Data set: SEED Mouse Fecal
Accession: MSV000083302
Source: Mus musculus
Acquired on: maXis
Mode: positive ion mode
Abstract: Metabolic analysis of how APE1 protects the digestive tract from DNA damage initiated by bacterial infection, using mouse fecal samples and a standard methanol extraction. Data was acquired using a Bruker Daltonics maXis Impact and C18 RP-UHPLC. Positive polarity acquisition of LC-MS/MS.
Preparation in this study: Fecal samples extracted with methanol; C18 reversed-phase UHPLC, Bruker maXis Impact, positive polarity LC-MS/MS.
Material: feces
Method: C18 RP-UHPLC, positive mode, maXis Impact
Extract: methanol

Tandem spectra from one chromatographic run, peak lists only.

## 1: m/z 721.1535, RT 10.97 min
123.0398	2
137.0560	1
197.0779	2
237.1077	2
255.1192	3
329.1567	2
447.2917	1
685.4308	5
717.7297	2
721.1517	100

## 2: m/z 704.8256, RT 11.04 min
380.2446	74
389.2471	89
409.2617	89
438.2830	81
447.2886	95
467.3063	93
496.3243	100
525.3453	70
554.3658	72
679.4544	77

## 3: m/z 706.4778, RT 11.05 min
329.1542	1
389.2464	1
409.2646	1
438.2833	1
447.2915	2
467.3058	2
496.3266	1
525.3466	1
621.4146	1
706.4774	100

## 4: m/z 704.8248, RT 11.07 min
197.0770	69
329.1561	67
380.2436	83
409.2635	87
438.2857	100
447.2908	73
467.3078	62
496.3276	69
525.3505	67
679.4592	72

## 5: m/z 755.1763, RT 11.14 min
123.0404	2
181.0819	2
197.0770	2
209.0765	2
211.0924	2
237.1110	2
255.1180	2
706.8095	2
753.4999	3
755.1766	100

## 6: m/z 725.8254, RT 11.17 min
123.0412	3
137.0559	2
181.0811	2
237.1073	2
255.1185	3
329.1566	2
438.2850	2
685.4341	10
686.4348	4
725.8257	100

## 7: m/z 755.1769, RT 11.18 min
123.0405	5
181.0822	3
193.0829	3
197.0764	2
209.0776	3
255.1194	3
311.1451	2
329.1551	3
753.5027	3
755.1757	100

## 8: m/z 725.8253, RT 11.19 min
123.0407	2
197.0761	1
209.0760	1
255.1177	2
329.1569	2
467.3026	2
679.4588	2
685.4341	6
686.4299	3
725.8257	100

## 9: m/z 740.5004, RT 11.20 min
123.0417	3
137.0556	3
181.0817	2
195.0982	2
197.0772	3
237.1082	2
253.1043	2
329.1568	2
369.1856	3
740.5003	100

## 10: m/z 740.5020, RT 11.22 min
123.0409	5
137.0563	3
181.0857	2
193.0831	2
197.0781	3
237.1087	2
253.1036	2
329.1569	2
385.1820	1
740.5002	100

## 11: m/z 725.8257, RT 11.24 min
123.0414	1
380.2457	1
409.2630	1
438.2865	2
438.7876	1
447.2904	1
467.3058	1
496.3251	1
685.4344	2
725.8255	100

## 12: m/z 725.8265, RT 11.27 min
123.0408	1
380.2430	1
409.2654	1
438.2862	2
447.2910	1
467.3082	1
496.3267	1
525.3466	1
685.4316	2
725.8260	100

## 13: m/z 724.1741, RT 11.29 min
123.0413	60
380.2432	61
409.2648	77
438.2862	73
447.2932	60
467.3042	77
496.3260	64
525.3480	57
679.4537	54
685.4362	100

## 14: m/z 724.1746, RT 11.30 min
351.2229	59
409.2650	91
438.2835	70
447.2892	85
467.3061	69
496.3241	61
496.8288	57
525.3454	86
679.4549	58
685.4329	100

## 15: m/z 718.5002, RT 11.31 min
123.0419	71
181.0818	43
380.2430	58
409.2639	92
438.2870	82
438.7866	47
447.2916	64
467.3059	100
496.3264	72
525.3474	50

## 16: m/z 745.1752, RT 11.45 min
123.0416	2
197.0771	2
329.1547	2
409.2677	2
438.2856	2
496.3289	2
742.4970	2
742.7527	3
743.0034	3
745.1750	100

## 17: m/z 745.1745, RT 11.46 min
123.0402	2
209.0771	2
329.1566	1
438.2847	1
496.3275	1
742.4938	1
742.7504	2
743.0035	2
743.5090	2
745.1749	100

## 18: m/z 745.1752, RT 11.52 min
255.1207	1
380.2464	1
409.2653	1
438.2845	2
467.3074	2
496.3275	1
742.7504	1
743.0067	1
743.5016	1
745.1756	100

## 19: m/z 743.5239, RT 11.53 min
123.0396	78
255.1211	49
380.2452	67
409.2656	100
438.2852	80
467.3065	66
496.3297	89
505.3326	41
525.3488	61
737.5052	44

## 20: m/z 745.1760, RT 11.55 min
123.0414	1
255.1210	1
409.2650	1
438.2863	1
467.3084	1
496.3290	1
496.8293	1
525.3470	1
742.7518	1
745.1756	100

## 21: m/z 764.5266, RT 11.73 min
123.0405	2
137.0573	1
181.0831	2
195.0990	1
197.0791	2
209.0797	1
255.1218	2
329.1548	2
525.3533	2
764.5255	100

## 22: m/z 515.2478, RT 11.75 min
123.0416	100
137.0573	38
181.0823	42
195.0978	37
197.0779	68
209.0779	68
237.1091	50
251.1265	32
255.1213	51
267.1184	32

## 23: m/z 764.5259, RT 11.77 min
123.0422	1
137.0573	1
197.0794	1
380.2448	1
409.2657	2
438.2873	1
447.2940	1
467.3086	1
525.3495	1
764.5258	100

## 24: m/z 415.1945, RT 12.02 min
123.0419	51
137.0597	25
181.0832	22
183.0618	26
193.0850	22
197.0782	22
209.0784	100
223.0938	28
253.1045	19
255.1216	55

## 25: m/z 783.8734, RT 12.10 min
123.0418	2
137.0564	2
195.0995	1
237.1091	1
255.1215	1
409.2669	1
438.2838	2
525.3499	1
781.3983	1
783.8730	100

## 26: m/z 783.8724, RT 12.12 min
123.0414	2
137.0573	2
195.1002	1
197.0788	1
237.1095	1
255.1185	1
438.2909	2
467.3087	1
496.3352	1
783.8727	100
